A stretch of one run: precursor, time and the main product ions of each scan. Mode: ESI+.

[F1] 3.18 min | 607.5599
<m_z>136.9740 157.1080 179.1064 206.1206 209.0762 211.0544 214.0509 215.0564 233.1107 290.8144 291.1029 356.2058 393.0491 445.2409 516.1221 522.2151 576.0792 593.2441</m_z>
<relInt>92.9 91.1 100.0 84.0 80.4 91.1 87.5 85.7 94.7 89.3 91.1 98.2 82.2 80.4 80.4 80.4 84.0 100.0</relInt>

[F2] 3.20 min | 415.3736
<m_z>126.0534 158.9937 183.0336 220.1835 244.9244 272.2284 293.1324 315.0992 336.2451 340.6522 343.1207 349.1990 370.0930 373.2202 375.6871 411.1042 413.1863 413.2438</m_z>
<relInt>59.3 72.9 72.9 55.6 64.2 67.9 67.9 55.6 65.4 55.6 56.8 58.0 65.4 100.0 64.2 66.7 58.0 65.4</relInt>

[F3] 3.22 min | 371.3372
<m_z>109.0691 121.0400 123.0777 131.1000 145.0604 166.8712 170.0838 181.0978 195.0162 232.9279 249.1051 271.0935 313.3496 325.1447 329.1824 343.1720 357.2044 368.2692</m_z>
<relInt>75.0 70.8 68.0 72.2 66.6 68.0 84.7 68.0 68.0 65.2 76.4 65.2 66.6 65.2 68.0 79.2 100.0 69.4</relInt>

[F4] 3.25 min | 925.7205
<m_z>121.8821 175.0762 201.1770 259.0954 301.0937 381.2299 501.0541 509.1477 514.9015 539.2512 652.1914 677.9810 789.9808 879.4299 922.0098 923.0093 923.4725 924.0171</m_z>
<relInt>7.2 7.3 7.9 6.7 11.7 7.0 7.0 6.7 6.9 8.1 7.3 9.4 10.7 7.2 100.0 49.6 9.8 6.9</relInt>

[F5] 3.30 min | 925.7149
<m_z>321.9278 377.1889 386.1954 500.1418 517.6594 519.2314 589.1989 643.2088 752.3290 789.9857 815.4256 851.3977 917.4265 919.2294 920.8105 922.0109 923.0043 924.0153</m_z>
<relInt>6.6 5.5 5.7 5.2 5.7 5.5 5.2 5.9 5.2 12.3 5.8 5.7 6.0 5.7 5.2 100.0 63.6 11.2</relInt>

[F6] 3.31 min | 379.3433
<m_z>137.0577 149.1001 161.0704 205.1133 220.9372 224.0892 235.1564 237.1254 240.1991 251.2455 270.9958 281.0810 302.0462 318.2472 328.7717 363.1447 370.1470 377.2280</m_z>
<relInt>21.6 22.1 22.1 22.1 21.6 22.5 29.3 22.1 20.3 20.3 23.0 21.6 22.5 20.3 22.5 20.3 20.3 100.0</relInt>

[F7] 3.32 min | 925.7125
<m_z>311.1107 319.1494 341.9390 342.9184 406.2297 452.8677 453.9608 481.5233 569.2861 677.9816 692.3804 711.4107 722.0250 789.9863 922.0099 923.0114 923.4478 924.0176</m_z>
<relInt>6.2 5.1 5.8 5.3 5.4 5.1 5.1 5.1 5.4 5.2 5.6 5.3 6.2 10.9 100.0 35.3 5.9 9.0</relInt>

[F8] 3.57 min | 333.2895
<m_z>115.0547 121.1059 123.0426 179.0796 187.1509 219.1075 242.0715 257.9792 268.1277 273.0928 274.9834 293.1430 294.1352 295.7104 298.2271 299.0763 300.7924 331.1887</m_z>
<relInt>21.0 28.1 21.0 23.7 23.7 21.0 21.0 33.5 21.9 24.1 21.0 23.2 25.9 22.3 27.7 26.8 28.6 100.0</relInt>

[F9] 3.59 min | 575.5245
<m_z>120.0855 180.1382 186.9659 213.0853 221.0496 301.0946 313.0720 325.1596 353.1516 433.1611 454.1303 454.8768 459.2283 470.6787 499.2480 515.8505 534.3376 535.2211</m_z>
<relInt>83.8 80.6 95.1 75.8 69.3 72.6 88.7 79.0 75.8 71.0 100.0 71.0 71.0 72.6 75.8 77.4 77.4 71.0</relInt>

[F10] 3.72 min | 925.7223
<m_z>229.9191 342.1847 370.1575 385.2372 386.7930 415.1678 489.2942 512.3574 546.6216 565.9624 605.4437 663.3143 720.3294 726.3387 783.1989 789.9885 922.0079 923.0059</m_z>
<relInt>5.6 5.3 6.4 4.9 5.5 5.1 5.4 5.5 5.5 5.2 4.9 5.4 4.9 6.9 5.2 11.4 100.0 34.6</relInt>

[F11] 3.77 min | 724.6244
<m_z>118.0705 131.0841 160.0869 173.0942 229.9315 259.2620 267.1574 268.1241 271.1273 415.1564 437.1925 438.1981 439.1924 463.2660 512.2592 567.3816 721.4745 722.4542</m_z>
<relInt>4.5 4.5 4.6 5.5 5.7 4.5 4.5 5.3 5.0 5.1 100.0 25.6 10.5 4.8 5.2 6.2 7.0 6.1</relInt>

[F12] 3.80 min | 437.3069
<m_z>88.0991 135.1173 144.0766 171.1055 211.1064 215.0708 243.0911 252.0884 268.8710 293.2249 348.1073 364.1731 386.1331 386.7042 391.1499 408.0365 416.1832 435.2771</m_z>
<relInt>32.5 31.9 41.3 35.6 33.1 32.5 35.6 32.5 33.1 36.9 33.8 32.5 36.9 43.1 32.5 35.6 33.1 100.0</relInt>

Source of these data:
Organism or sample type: Cyanobacteria
Instrument: maXis
Study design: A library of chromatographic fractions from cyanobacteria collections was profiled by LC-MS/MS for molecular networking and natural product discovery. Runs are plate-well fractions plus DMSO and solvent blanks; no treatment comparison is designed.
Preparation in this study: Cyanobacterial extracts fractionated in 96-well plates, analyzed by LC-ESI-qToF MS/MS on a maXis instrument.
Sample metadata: method: LC-ESI-qToF MS/MS, maXis
Project: Cyanobacteria
